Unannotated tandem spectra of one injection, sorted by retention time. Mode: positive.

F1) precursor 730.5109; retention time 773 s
vs (60-100%):
730.5095
m (5-25%):
307.2674
w (0-5%):
133.0854 / 263.2399 / 308.2676 / 453.3189 / 454.3235 / 497.3458 / 541.3729 / 551.3600 / 585.4099 / 595.3826 / 596.3789 / 639.4109 / 640.4094 / 683.4439 / 686.4359 / 687.4574 / 727.4586 / 727.5704 / 727.9728 / 728.4825

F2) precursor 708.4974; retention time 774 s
vs (60-100%):
708.4974
m (5-25%):
307.2658 / 497.3437
w (0-5%):
89.0584 / 308.2643 / 453.3189 / 454.3323 / 541.3736 / 551.3571 / 585.4050 / 595.3833 / 596.3878 / 639.4019 / 684.4453 / 705.4680 / 705.5142 / 705.6008 / 705.7910 / 706.1301 / 706.4920 / 706.6255

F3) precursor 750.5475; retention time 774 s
vs (60-100%):
307.2631
s (25-60%):
133.0858 / 453.3232 / 465.2365 / 541.3777 / 727.4645 / 747.5765
m (5-25%):
109.0998 / 239.1536 / 308.2728 / 497.3454 / 498.3513 / 509.2532 / 585.4024 / 639.4034 / 683.4345 / 733.5565 / 748.5264 / 748.5762

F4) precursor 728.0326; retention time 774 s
vs (60-100%):
307.2634 / 685.4424
s (25-60%):
133.0879 / 453.3195 / 497.3493 / 541.3729 / 595.3785 / 639.4155 / 683.4387 / 686.4413
m (5-25%):
308.2668 / 309.2747 / 421.2062 / 425.2157 / 465.2233 / 498.3503 / 542.3659 / 551.3534 / 585.4052 / 687.4596 / 724.4948 / 725.5880

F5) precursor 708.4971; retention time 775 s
vs (60-100%):
708.4965
m (5-25%):
307.2607 / 497.3444
w (0-5%):
133.0829 / 308.2651 / 453.3198 / 498.3413 / 541.3669 / 542.3675 / 551.3531 / 585.4034 / 586.3973 / 595.3860 / 596.3868 / 639.4037 / 683.4301 / 705.4347 / 705.5874 / 706.1457 / 706.4776

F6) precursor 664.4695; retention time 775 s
vs (60-100%):
664.4691
m (5-25%):
136.0613 / 311.2960 / 497.3426 / 551.3550 / 661.5671
w (0-5%):
552.3644 / 662.5822

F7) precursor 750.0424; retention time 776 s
vs (60-100%):
307.2617 / 497.3456
s (25-60%):
195.1242 / 264.2444 / 453.3176 / 454.3247 / 465.2427 / 509.2483 / 541.3712 / 551.3444 / 683.4295 / 727.4641 / 746.5214 / 746.7084 / 746.9199 / 747.5795 / 748.5398

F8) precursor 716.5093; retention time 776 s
vs (60-100%):
716.5132
m (5-25%):
307.2637 / 713.4844 / 713.6207 / 714.4880
w (0-5%):
497.3486 / 541.3751 / 647.5657

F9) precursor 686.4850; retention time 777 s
vs (60-100%):
686.4839
m (5-25%):
497.3458 / 541.3685 / 551.3558
w (0-5%):
245.2218 / 307.2667 / 409.3011 / 453.3189 / 454.3190 / 498.3506 / 542.3732 / 595.3814 / 596.3696 / 639.4077 / 683.5763 / 683.6335 / 684.4496

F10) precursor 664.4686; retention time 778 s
vs (60-100%):
664.4719
m (5-25%):
136.0597 / 453.3228 / 497.3433 / 551.3452 / 552.3593 / 661.5485 / 662.5494
w (0-5%):
195.1016 / 311.2911 / 498.3443 / 595.3775 / 596.3701 / 607.3942 / 662.4757

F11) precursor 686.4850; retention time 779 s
vs (60-100%):
686.4845
m (5-25%):
497.3466 / 595.3851
w (0-5%):
307.2649 / 311.2979 / 453.3181 / 498.3478 / 541.3712 / 542.3742 / 551.3578 / 596.3787 / 639.4099 / 683.4487 / 684.5898

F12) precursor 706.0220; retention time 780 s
vs (60-100%):
307.2636 / 453.3196 / 497.3456
s (25-60%):
133.0852 / 195.1225 / 421.1944 / 498.3557 / 541.3698 / 551.3615 / 639.4114 / 683.4391 / 703.5601
m (5-25%):
595.3851

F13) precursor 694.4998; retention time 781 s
vs (60-100%):
694.5023
m (5-25%):
307.2541 / 311.2838 / 453.3220 / 611.4117 / 691.6125 / 692.6086

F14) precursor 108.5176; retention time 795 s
vs (60-100%):
57.9383 / 97.0087 / 106.0145
s (25-60%):
88.0055 / 99.9526 / 102.9564

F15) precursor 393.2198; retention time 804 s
vs (60-100%):
327.1622 / 347.1881
s (25-60%):
325.1445 / 329.1768 / 365.1978
m (5-25%):
149.0233 / 151.0194 / 159.0036 / 174.9902 / 189.0064 / 299.1257 / 307.1405 / 309.1483 / 311.1702 / 323.1380 / 328.1618 / 331.2194 / 345.1859 / 348.1919 / 349.1896 / 366.2010 / 367.1995

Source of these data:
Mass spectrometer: maXis
Preparation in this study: Standard ethanol extraction; C18 reversed-phase UHPLC, Bruker maXis Impact QTOF, positive polarity LC-MS/MS.
Sample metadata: material: standard mix; run type: standard; method: C18 RP-UHPLC, positive polarity, maXis Impact
Title: GFOP - Food - Plate18 fermentedLQ
MassIVE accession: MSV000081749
